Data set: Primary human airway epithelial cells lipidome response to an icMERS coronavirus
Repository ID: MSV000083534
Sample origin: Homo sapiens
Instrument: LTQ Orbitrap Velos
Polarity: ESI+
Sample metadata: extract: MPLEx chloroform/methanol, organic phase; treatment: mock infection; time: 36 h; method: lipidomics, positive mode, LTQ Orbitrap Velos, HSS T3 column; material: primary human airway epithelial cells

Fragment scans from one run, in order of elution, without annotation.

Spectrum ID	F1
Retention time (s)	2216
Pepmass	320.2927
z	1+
peak 99.0557 / 124,
peak 138.0710 / 216,
peak 149.1667 / 120,
peak 151.1275 / 313,
peak 152.1889 / 145,
peak 236.2538 / 163,
peak 260.2256 / 296,
peak 261.2509 / 259,
peak 263.1830 / 155,
peak 275.0823 / 128,
peak 285.2281 / 265,
peak 291.3145 / 190,
peak 302.1781 / 999,
peak 303.1505 / 686

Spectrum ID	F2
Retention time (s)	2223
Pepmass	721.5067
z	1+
peak 184.0333 / 176,
peak 597.6513 / 95,
peak 606.6761 / 180,
peak 623.6562 / 226,
peak 636.1865 / 103,
peak 637.3185 / 113,
peak 661.5399 / 247,
peak 662.5902 / 185,
peak 663.4354 / 199,
peak 664.3470 / 95,
peak 702.8358 / 87,
peak 703.6597 / 398,
peak 704.5924 / 149,
peak 721.5168 / 999

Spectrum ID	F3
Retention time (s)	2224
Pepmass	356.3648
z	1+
peak 103.0921 / 76,
peak 104.0568 / 61,
peak 184.1725 / 129,
peak 212.2567 / 118,
peak 268.1719 / 58,
peak 296.3439 / 105,
peak 311.2903 / 52,
peak 313.1219 / 50,
peak 314.3126 / 126,
peak 320.3413 / 50,
peak 321.2626 / 61,
peak 326.3336 / 48,
peak 338.3587 / 999,
peak 339.3855 / 353

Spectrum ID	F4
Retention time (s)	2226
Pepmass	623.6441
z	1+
peak 114.8636 / 179,
peak 146.9935 / 170,
peak 173.8783 / 197,
peak 222.0891 / 160,
peak 240.2004 / 221,
peak 296.2453 / 171,
peak 311.7047 / 184,
peak 312.3261 / 999,
peak 352.1006 / 185,
peak 397.6862 / 206,
peak 524.9667 / 187,
peak 529.7201 / 190,
peak 544.5994 / 185

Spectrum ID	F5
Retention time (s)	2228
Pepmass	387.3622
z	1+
peak 85.0751 / 171,
peak 179.1919 / 85,
peak 193.2045 / 98,
peak 219.2380 / 180,
peak 221.1815 / 97,
peak 233.2230 / 230,
peak 259.2613 / 102,
peak 261.2330 / 135,
peak 273.2906 / 82,
peak 275.2718 / 103,
peak 287.2889 / 366,
peak 301.3123 / 101,
peak 369.4131 / 999,
peak 370.3720 / 107

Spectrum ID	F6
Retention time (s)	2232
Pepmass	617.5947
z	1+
peak 320.3970 / 330,
peak 487.2712 / 104,
peak 515.4557 / 93,
peak 517.3954 / 81,
peak 532.7274 / 189,
peak 555.5582 / 92,
peak 557.3641 / 208,
peak 559.4139 / 197,
peak 560.8583 / 92,
peak 573.5344 / 148,
peak 574.3458 / 87,
peak 581.5164 / 145,
peak 599.6236 / 999,
peak 600.5045 / 275

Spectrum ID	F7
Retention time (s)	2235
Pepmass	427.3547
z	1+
peak 129.0031 / 175,
peak 185.1794 / 85,
peak 269.3202 / 895,
peak 287.2461 / 263,
peak 313.2655 / 81,
peak 315.2382 / 220,
peak 342.4222 / 84,
peak 367.4150 / 234,
peak 371.3452 / 200,
peak 385.2216 / 74,
peak 391.3175 / 114,
peak 408.7329 / 106,
peak 409.3842 / 999,
peak 410.3119 / 288

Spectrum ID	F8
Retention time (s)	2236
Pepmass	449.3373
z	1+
peak 109.1065 / 41,
peak 123.1207 / 51,
peak 137.1620 / 50,
peak 151.1731 / 59,
peak 333.3761 / 36,
peak 365.1883 / 68,
peak 389.2858 / 146,
peak 391.3913 / 88,
peak 403.4385 / 51,
peak 407.4633 / 43,
peak 419.4522 / 75,
peak 431.3806 / 999,
peak 432.4253 / 87,
peak 433.2011 / 49

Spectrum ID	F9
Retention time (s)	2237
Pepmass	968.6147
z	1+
peak 264.2561 / 22,
peak 464.5306 / 324,
peak 626.6976 / 25,
peak 644.6334 / 22,
peak 788.7737 / 100,
peak 806.6669 / 162,
peak 846.7205 / 23,
peak 876.6138 / 29,
peak 883.6316 / 65,
peak 884.6498 / 38,
peak 887.6141 / 20,
peak 906.8188 / 22,
peak 950.6979 / 999,
peak 951.6008 / 68

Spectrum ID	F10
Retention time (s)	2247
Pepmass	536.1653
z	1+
peak 149.0448 / 506,
peak 167.0554 / 161,
peak 221.0841 / 120,
peak 223.0632 / 109,
peak 225.0423 / 31,
peak 239.0945 / 64,
peak 281.0511 / 674,
peak 299.0617 / 999,
peak 326.9643 / 34,
peak 341.0175 / 91,
peak 344.9763 / 210,
peak 359.0285 / 172,
peak 415.0364 / 453,
peak 503.1077 / 27

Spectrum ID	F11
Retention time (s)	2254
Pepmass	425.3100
peak 123.1169 / 79,
peak 140.1432 / 42,
peak 269.1533 / 49,
peak 285.1863 / 32,
peak 298.2285 / 36,
peak 299.2366 / 999,
peak 313.1793 / 80,
peak 325.2151 / 27,
peak 341.2473 / 64,
peak 365.2718 / 44,
peak 369.2423 / 714,
peak 383.2829 / 59,
peak 407.2943 / 107,
peak 425.3049 / 597

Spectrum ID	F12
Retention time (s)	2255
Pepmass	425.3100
peak 253.1199 / 29,
peak 299.2681 / 776,
peak 313.1577 / 59,
peak 323.3682 / 21,
peak 325.2401 / 28,
peak 341.3344 / 45,
peak 351.1165 / 24,
peak 353.2626 / 32,
peak 365.2762 / 144,
peak 367.2548 / 23,
peak 369.2846 / 999,
peak 379.4461 / 32,
peak 407.3357 / 713,
peak 408.2740 / 64

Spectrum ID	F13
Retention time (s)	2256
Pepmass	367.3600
peak 97.0600 / 113,
peak 109.0974 / 93,
peak 111.1024 / 137,
peak 123.0374 / 140,
peak 125.1321 / 116,
peak 137.0595 / 146,
peak 149.0956 / 179,
peak 163.1141 / 95,
peak 191.1626 / 208,
peak 205.1303 / 82,
peak 309.1687 / 171,
peak 311.2493 / 98,
peak 331.3217 / 451,
peak 349.3244 / 999

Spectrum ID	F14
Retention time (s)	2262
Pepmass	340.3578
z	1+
peak 242.2349 / 75,
peak 280.3026 / 33,
peak 281.2169 / 28,
peak 312.3670 / 999,
peak 323.3003 / 55

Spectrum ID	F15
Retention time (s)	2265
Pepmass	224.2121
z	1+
peak 110.0534 / 299,
peak 112.1318 / 46,
peak 124.1040 / 832,
peak 125.1176 / 131,
peak 127.1601 / 43,
peak 138.0970 / 739,
peak 152.1082 / 999,
peak 164.1489 / 170,
peak 166.2059 / 45,
peak 167.1374 / 347,
peak 178.1320 / 47,
peak 181.1788 / 76,
peak 182.1118 / 71,
peak 206.1457 / 127

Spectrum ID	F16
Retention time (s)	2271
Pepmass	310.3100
peak 213.2216 / 122,
peak 226.1570 / 37,
peak 240.2979 / 58,
peak 250.2784 / 40,
peak 253.2631 / 43,
peak 254.2465 / 47,
peak 264.2536 / 27,
peak 266.3244 / 28,
peak 274.2936 / 30,
peak 275.2932 / 42,
peak 282.2508 / 39,
peak 292.2194 / 192,
peak 293.3176 / 226,
peak 310.3134 / 999

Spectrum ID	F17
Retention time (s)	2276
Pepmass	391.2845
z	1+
peak 71.0739 / 150,
peak 113.0769 / 325,
peak 148.9618 / 999,
peak 166.9707 / 158,
peak 260.9613 / 235,
peak 279.0978 / 938,
peak 372.7473 / 22,
peak 373.3833 / 85

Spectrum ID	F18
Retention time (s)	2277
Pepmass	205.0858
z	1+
peak 104.1207 / 41,
peak 104.9514 / 52,
peak 109.0689 / 96,
peak 119.9401 / 29,
peak 125.0099 / 56,
peak 130.1585 / 35,
peak 135.0347 / 166,
peak 145.0559 / 125,
peak 148.0998 / 27,
peak 149.0479 / 999,
peak 160.0356 / 51,
peak 163.0828 / 452,
peak 164.0293 / 179,
peak 187.1426 / 478

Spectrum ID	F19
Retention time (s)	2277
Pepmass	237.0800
peak 116.9681 / 530,
peak 134.9786 / 83,
peak 152.9891 / 22,
peak 195.0359 / 999,
peak 237.0831 / 144

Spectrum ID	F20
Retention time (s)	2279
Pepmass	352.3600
peak 212.2538 / 145,
peak 226.2664 / 75,
peak 254.2644 / 141,
peak 268.2901 / 122,
peak 282.3510 / 115,
peak 292.1729 / 114,
peak 293.1669 / 96,
peak 296.2388 / 185,
peak 307.3386 / 106,
peak 309.3001 / 72,
peak 310.3520 / 123,
peak 316.6794 / 105,
peak 334.3767 / 999,
peak 335.2727 / 234

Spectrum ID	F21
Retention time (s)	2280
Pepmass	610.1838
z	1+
peak 149.0449 / 228,
peak 221.0842 / 277,
peak 222.0844 / 137,
peak 239.0949 / 160,
peak 281.0510 / 133,
peak 285.0096 / 314,
peak 286.0096 / 214,
peak 299.0617 / 201,
peak 300.0619 / 155,
peak 355.0700 / 699,
peak 356.0706 / 999,
peak 401.9841 / 113,
peak 416.0369 / 118,
peak 486.4268 / 176

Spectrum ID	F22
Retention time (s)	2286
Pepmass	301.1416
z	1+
peak 163.1522 / 175,
peak 171.0747 / 130,
peak 189.1982 / 126,
peak 190.1506 / 139,
peak 195.1260 / 113,
peak 209.1791 / 142,
peak 227.1299 / 177,
peak 229.2029 / 154,
peak 244.1711 / 252,
peak 245.1664 / 112,
peak 255.0421 / 285,
peak 257.2664 / 98,
peak 259.2940 / 204,
peak 283.3018 / 999

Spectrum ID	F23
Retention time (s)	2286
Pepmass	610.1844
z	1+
peak 146.9819 / 52,
peak 149.0449 / 174,
peak 167.0554 / 55,
peak 221.0841 / 259,
peak 239.0947 / 147,
peak 281.0509 / 132,
peak 285.0096 / 286,
peak 299.0618 / 195,
peak 344.9772 / 45,
peak 355.0700 / 999,
peak 400.9846 / 98,
peak 415.0366 / 104,
peak 418.9954 / 74,
peak 486.4278 / 211

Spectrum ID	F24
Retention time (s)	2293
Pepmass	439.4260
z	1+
peak 100.0581 / 64,
peak 138.0677 / 273,
peak 156.0758 / 708,
peak 183.1881 / 220,
peak 339.2290 / 70,
peak 365.3728 / 306,
peak 379.1967 / 193,
peak 380.3115 / 67,
peak 381.2545 / 79,
peak 383.2884 / 151,
peak 403.2982 / 64,
peak 421.3075 / 999,
peak 422.3354 / 230,
peak 431.0022 / 73

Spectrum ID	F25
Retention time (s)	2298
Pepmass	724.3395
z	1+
peak 599.6057 / 334,
peak 600.5376 / 288,
peak 603.5979 / 145,
peak 625.5519 / 999,
peak 626.6343 / 543,
peak 639.6699 / 129,
peak 663.7819 / 105,
peak 664.5508 / 167,
peak 666.6620 / 268,
peak 681.5179 / 203,
peak 689.5516 / 156,
peak 705.7357 / 124,
peak 706.6047 / 654,
peak 707.5524 / 655

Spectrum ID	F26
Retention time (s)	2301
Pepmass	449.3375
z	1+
peak 123.1274 / 62,
peak 140.1206 / 34,
peak 305.3289 / 35,
peak 348.4160 / 47,
peak 375.3663 / 37,
peak 389.2946 / 123,
peak 391.3045 / 79,
peak 392.3848 / 72,
peak 393.2593 / 68,
peak 405.4250 / 53,
peak 413.4841 / 80,
peak 431.4007 / 999,
peak 432.3252 / 145,
peak 433.1734 / 43

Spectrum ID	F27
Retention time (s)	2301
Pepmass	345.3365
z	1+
peak 93.0546 / 715,
peak 95.0854 / 569,
peak 109.1015 / 999,
peak 128.9534 / 843,
peak 143.9446 / 468,
peak 163.1473 / 909,
peak 165.8188 / 509,
peak 177.1639 / 914,
peak 197.0786 / 626,
peak 201.1269 / 560,
peak 247.1669 / 631,
peak 319.6719 / 506

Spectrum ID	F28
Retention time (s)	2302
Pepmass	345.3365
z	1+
peak 75.0462 / 177,
peak 92.9649 / 859,
peak 163.0689 / 35,
peak 201.0982 / 34,
peak 233.0888 / 42,
peak 261.1130 / 84,
peak 285.2174 / 52,
peak 286.0107 / 44,
peak 287.2115 / 58,
peak 289.1914 / 44,
peak 303.1353 / 41,
peak 309.2776 / 50,
peak 327.2482 / 999,
peak 328.1767 / 163

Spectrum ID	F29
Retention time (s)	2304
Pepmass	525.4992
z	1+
peak 255.1014 / 108,
peak 440.1120 / 113,
peak 441.3463 / 123,
peak 451.5345 / 83,
peak 465.3830 / 343,
peak 466.3503 / 87,
peak 467.2755 / 129,
peak 469.3732 / 107,
peak 481.4635 / 98,
peak 489.5586 / 90,
peak 507.5421 / 999,
peak 508.4825 / 288,
peak 509.1120 / 516,
peak 517.1800 / 168

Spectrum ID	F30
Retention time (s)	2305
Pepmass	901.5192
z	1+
peak 545.1735 / 137,
peak 575.7457 / 566,
peak 641.6256 / 999,
peak 716.8948 / 670,
peak 781.8209 / 137,
peak 782.7639 / 136,
peak 788.9305 / 153,
peak 816.5251 / 240,
peak 817.4595 / 136,
peak 827.6353 / 175,
peak 841.4685 / 240,
peak 842.4099 / 217,
peak 883.5829 / 705,
peak 884.3701 / 175

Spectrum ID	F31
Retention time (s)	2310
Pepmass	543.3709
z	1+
peak 413.3559 / 131,
peak 458.6953 / 191,
peak 467.4074 / 265,
peak 483.2036 / 323,
peak 483.9223 / 115,
peak 485.3895 / 269,
peak 487.4393 / 578,
peak 499.1895 / 149,
peak 507.4142 / 201,
peak 508.4432 / 533,
peak 524.8423 / 122,
peak 525.4799 / 999,
peak 526.4037 / 792,
peak 534.9196 / 198

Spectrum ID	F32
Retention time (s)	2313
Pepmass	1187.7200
peak 352.1926 / 149,
peak 787.6541 / 211,
peak 853.4802 / 250,
peak 880.6544 / 183,
peak 896.6656 / 155,
peak 976.6113 / 204,
peak 1069.6702 / 265,
peak 1083.7404 / 199,
peak 1102.5480 / 238,
peak 1112.6680 / 146,
peak 1143.6456 / 189,
peak 1145.6566 / 197,
peak 1169.7034 / 999,
peak 1170.8130 / 224

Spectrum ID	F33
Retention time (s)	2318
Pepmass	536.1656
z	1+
peak 149.0449 / 550,
peak 167.0554 / 153,
peak 221.0840 / 109,
peak 223.0634 / 103,
peak 225.0428 / 32,
peak 239.0950 / 55,
peak 281.0511 / 639,
peak 299.0617 / 999,
peak 326.9645 / 26,
peak 341.0174 / 79,
peak 344.9763 / 208,
peak 359.0283 / 151,
peak 415.0364 / 476,
peak 503.1047 / 31

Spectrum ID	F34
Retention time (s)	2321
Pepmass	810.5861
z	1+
peak 183.9788 / 999,
peak 207.9639 / 68,
peak 433.2204 / 189,
peak 485.2388 / 250,
peak 603.6898 / 54,
peak 625.6304 / 32,
peak 627.6195 / 33,
peak 712.7542 / 52,
peak 723.7267 / 93,
peak 725.4814 / 55,
peak 751.6107 / 273,
peak 792.5182 / 59,
peak 793.5394 / 194,
peak 794.2632 / 31

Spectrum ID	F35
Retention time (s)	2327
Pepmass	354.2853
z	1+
peak 103.0519 / 999,
peak 118.1204 / 22,
peak 175.1093 / 668,
peak 296.2850 / 22,
peak 298.3640 / 22,
peak 312.3437 / 630,
peak 319.1356 / 21,
peak 325.3920 / 40,
peak 336.3659 / 256,
peak 337.2422 / 421

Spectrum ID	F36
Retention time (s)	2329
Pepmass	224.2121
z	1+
peak 110.0762 / 232,
peak 124.0706 / 725,
peak 125.1312 / 112,
peak 127.0790 / 56,
peak 138.0991 / 582,
peak 152.1153 / 999,
peak 153.0796 / 53,
peak 164.0954 / 97,
peak 166.1538 / 52,
peak 167.1028 / 215,
peak 181.1750 / 68,
peak 182.2122 / 65,
peak 206.1599 / 156,
peak 207.1866 / 56

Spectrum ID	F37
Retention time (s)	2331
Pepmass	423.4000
peak 111.0165 / 57,
peak 123.0906 / 61,
peak 151.0798 / 89,
peak 179.1568 / 73,
peak 279.3062 / 61,
peak 321.2843 / 72,
peak 339.2695 / 74,
peak 363.3316 / 112,
peak 367.2950 / 442,
peak 377.4195 / 146,
peak 387.3864 / 177,
peak 405.3391 / 999,
peak 406.3602 / 136,
peak 414.6729 / 83

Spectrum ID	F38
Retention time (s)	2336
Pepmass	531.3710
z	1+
peak 443.4518 / 74,
peak 457.2984 / 99,
peak 468.2488 / 68,
peak 471.2881 / 250,
peak 472.1944 / 66,
peak 473.3975 / 338,
peak 475.3466 / 250,
peak 487.2053 / 130,
peak 495.3314 / 144,
peak 496.1669 / 131,
peak 512.5209 / 99,
peak 513.4504 / 999,
peak 514.2573 / 298,
peak 522.2728 / 70

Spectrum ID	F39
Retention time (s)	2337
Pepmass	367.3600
peak 123.0599 / 104,
peak 125.1636 / 96,
peak 149.1147 / 87,
peak 167.1793 / 74,
peak 191.2340 / 133,
peak 271.2640 / 80,
peak 291.3453 / 106,
peak 293.3133 / 68,
peak 309.1999 / 110,
peak 311.2588 / 89,
peak 331.3512 / 345,
peak 349.3301 / 999,
peak 350.3107 / 69,
peak 367.3610 / 367

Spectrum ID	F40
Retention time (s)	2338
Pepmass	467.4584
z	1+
peak 197.1344 / 71,
peak 239.2608 / 64,
peak 345.2036 / 106,
peak 365.3375 / 262,
peak 367.1057 / 63,
peak 382.0540 / 68,
peak 383.2628 / 63,
peak 407.3166 / 276,
peak 409.3308 / 82,
peak 411.2473 / 194,
peak 431.4137 / 140,
peak 449.3606 / 999,
peak 450.3578 / 473,
peak 458.9943 / 104

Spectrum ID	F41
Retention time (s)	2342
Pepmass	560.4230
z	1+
peak 442.4240 / 93,
peak 473.3802 / 999,
peak 474.8707 / 49,
peak 497.4402 / 57,
peak 498.5403 / 49,
peak 499.4870 / 294,
peak 502.4606 / 95,
peak 515.5868 / 66,
peak 517.4639 / 170,
peak 525.4753 / 44,
peak 541.5040 / 181,
peak 542.5490 / 457,
peak 543.4541 / 232,
peak 551.5896 / 50

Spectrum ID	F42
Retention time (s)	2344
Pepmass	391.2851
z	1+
peak 71.0579 / 138,
peak 113.0908 / 373,
peak 149.0224 / 999,
peak 167.0212 / 219,
peak 251.0755 / 32,
peak 261.0639 / 206,
peak 279.1434 / 963,
peak 279.8542 / 70,
peak 333.4099 / 24,
peak 373.3611 / 109

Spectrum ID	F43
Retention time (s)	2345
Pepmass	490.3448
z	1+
peak 100.1124 / 999,
peak 164.9209 / 717,
peak 249.8155 / 395,
peak 371.1634 / 956

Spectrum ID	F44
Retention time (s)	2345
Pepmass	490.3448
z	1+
peak 390.7658 / 86,
peak 391.4222 / 112,
peak 405.2437 / 171,
peak 406.2908 / 127,
peak 430.4511 / 96,
peak 431.6790 / 83,
peak 432.5166 / 211,
peak 433.4268 / 81,
peak 434.4104 / 203,
peak 455.3414 / 121,
peak 460.3839 / 75,
peak 472.3601 / 685,
peak 473.3795 / 999,
peak 481.4361 / 134

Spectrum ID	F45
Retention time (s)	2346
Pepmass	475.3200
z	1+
peak 305.1234 / 25,
peak 306.1335 / 65,
peak 307.1362 / 62,
peak 361.1932 / 106,
peak 362.1962 / 632,
peak 363.1989 / 999,
peak 418.2579 / 155,
peak 419.2613 / 526,
peak 475.3232 / 132

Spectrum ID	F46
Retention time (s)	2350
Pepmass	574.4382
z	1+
peak 456.3921 / 83,
peak 473.4031 / 999,
peak 474.4080 / 859,
peak 475.4008 / 800,
peak 489.1341 / 172,
peak 514.2899 / 162,
peak 515.9638 / 93,
peak 516.7323 / 196,
peak 517.5388 / 292,
peak 518.4335 / 78,
peak 539.4435 / 128,
peak 555.6030 / 450,
peak 556.5512 / 724,
peak 557.4629 / 250

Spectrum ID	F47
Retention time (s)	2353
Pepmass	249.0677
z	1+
peak 118.1438 / 222,
peak 123.1171 / 55,
peak 132.0911 / 999,
peak 151.1502 / 39,
peak 161.0832 / 53,
peak 189.1663 / 121,
peak 190.1692 / 42,
peak 191.0695 / 98,
peak 192.1936 / 86,
peak 203.2542 / 74,
peak 207.1447 / 116,
peak 221.2051 / 89,
peak 231.1219 / 368,
peak 232.2456 / 56

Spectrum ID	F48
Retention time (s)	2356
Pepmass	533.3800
peak 431.4760 / 28,
peak 448.3235 / 42,
peak 459.5428 / 108,
peak 471.4263 / 31,
peak 473.4135 / 999,
peak 474.3460 / 834,
peak 475.3394 / 147,
peak 487.5237 / 43,
peak 489.4635 / 33,
peak 497.4783 / 48,
peak 514.7230 / 84,
peak 515.4422 / 346,
peak 516.3818 / 149,
peak 524.9399 / 36

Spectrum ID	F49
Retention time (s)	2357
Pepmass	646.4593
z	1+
peak 133.0852 / 83,
peak 156.1382 / 409,
peak 174.1488 / 196,
peak 184.0733 / 999,
peak 332.0714 / 58,
peak 333.8120 / 51,
peak 361.1761 / 79

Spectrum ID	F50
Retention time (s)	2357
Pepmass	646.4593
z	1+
peak 156.0863 / 498,
peak 174.1003 / 999,
peak 184.0793 / 40,
peak 534.3994 / 23,
peak 541.5778 / 29,
peak 548.7429 / 41,
peak 561.4926 / 46,
peak 567.0750 / 21,
peak 570.3844 / 21,
peak 588.5409 / 39,
peak 610.7723 / 27,
peak 628.4402 / 893,
peak 629.5392 / 168,
peak 637.8723 / 23

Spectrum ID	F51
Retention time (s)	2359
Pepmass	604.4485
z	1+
peak 132.0585 / 999,
peak 265.2958 / 118,
peak 473.4016 / 107,
peak 519.2937 / 131,
peak 520.3002 / 69,
peak 541.3397 / 77,
peak 544.6127 / 144,
peak 545.4041 / 74,
peak 546.6399 / 82,
peak 560.2253 / 66,
peak 569.5055 / 96,
peak 585.7515 / 77,
peak 586.6474 / 532,
peak 587.4958 / 287

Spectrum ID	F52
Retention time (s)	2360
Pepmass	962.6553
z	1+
peak 543.3251 / 177,
peak 650.5049 / 163,
peak 763.5471 / 181,
peak 793.2618 / 187,
peak 806.3925 / 178,
peak 822.5060 / 188,
peak 875.6119 / 300,
peak 877.5868 / 307,
peak 878.4106 / 384,
peak 888.8666 / 168,
peak 903.7524 / 259,
peak 926.6945 / 161,
peak 944.6871 / 999,
peak 945.6572 / 373

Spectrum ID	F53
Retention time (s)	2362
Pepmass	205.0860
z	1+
peak 107.0256 / 96,
peak 109.0897 / 99,
peak 135.1602 / 197,
peak 145.0354 / 208,
peak 146.1060 / 215,
peak 146.9619 / 94,
peak 148.1249 / 202,
peak 149.0717 / 999,
peak 161.1745 / 56,
peak 162.1271 / 106,
peak 163.1215 / 719,
peak 164.1822 / 241,
peak 177.1362 / 132,
peak 187.2299 / 699

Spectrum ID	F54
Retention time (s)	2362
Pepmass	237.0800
peak 116.9681 / 535,
peak 134.9786 / 81,
peak 152.9891 / 23,
peak 195.0360 / 999,
peak 237.0831 / 148

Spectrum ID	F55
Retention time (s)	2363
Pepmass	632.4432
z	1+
peak 95.0865 / 44,
peak 104.1069 / 290,
peak 106.8852 / 58,
peak 128.9537 / 57,
peak 142.1225 / 273,
peak 160.1331 / 149,
peak 164.9194 / 50,
peak 184.0731 / 999,
peak 207.9979 / 226,
peak 303.9559 / 48,
peak 425.3979 / 162,
peak 465.3903 / 59,
peak 527.3459 / 129,
peak 545.3570 / 653

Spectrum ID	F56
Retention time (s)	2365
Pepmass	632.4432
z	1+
peak 142.0576 / 270,
peak 160.0778 / 498,
peak 184.1405 / 55,
peak 473.4176 / 36,
peak 520.4415 / 28,
peak 527.4632 / 191,
peak 531.3756 / 36,
peak 543.1395 / 36,
peak 545.4601 / 181,
peak 547.2285 / 104,
peak 572.4185 / 48,
peak 574.5237 / 88,
peak 614.4896 / 999,
peak 615.3743 / 132

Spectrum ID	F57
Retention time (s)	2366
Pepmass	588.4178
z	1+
peak 473.3770 / 395,
peak 490.7143 / 116,
peak 501.4588 / 105,
peak 503.3491 / 424,
peak 527.5150 / 417,
peak 528.4550 / 187,
peak 529.4529 / 240,
peak 530.4662 / 516,
peak 544.5446 / 131,
peak 545.4592 / 445,
peak 552.3668 / 116,
peak 553.4775 / 175,
peak 570.5016 / 999,
peak 571.4626 / 631

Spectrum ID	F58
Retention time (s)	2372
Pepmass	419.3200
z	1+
peak 71.0486 / 144,
peak 85.0596 / 252,
peak 127.0315 / 841,
peak 148.9340 / 186,
peak 166.9947 / 188,
peak 261.1720 / 40,
peak 275.0627 / 999,
peak 293.1245 / 711,
peak 293.8204 / 51,
peak 359.2497 / 52,
peak 362.1739 / 146,
peak 363.2067 / 420,
peak 383.3029 / 48,
peak 401.3918 / 373

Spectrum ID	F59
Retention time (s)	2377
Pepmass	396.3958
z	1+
peak 123.1304 / 31,
peak 125.1261 / 31,
peak 253.2585 / 34,
peak 267.2874 / 50,
peak 323.3803 / 35,
peak 336.3459 / 37,
peak 337.2261 / 60,
peak 338.3673 / 88,
peak 352.8877 / 32,
peak 354.4081 / 51,
peak 361.4361 / 38,
peak 378.3764 / 999,
peak 379.3811 / 352,
peak 396.3988 / 423

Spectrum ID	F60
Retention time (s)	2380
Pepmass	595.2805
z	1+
peak 239.1766 / 358,
peak 321.9993 / 270,
peak 535.4323 / 40,
peak 537.4138 / 39,
peak 539.2681 / 40,
peak 559.3999 / 21,
peak 576.7660 / 83,
peak 577.6728 / 298,
peak 578.3110 / 999,
peak 586.1909 / 24
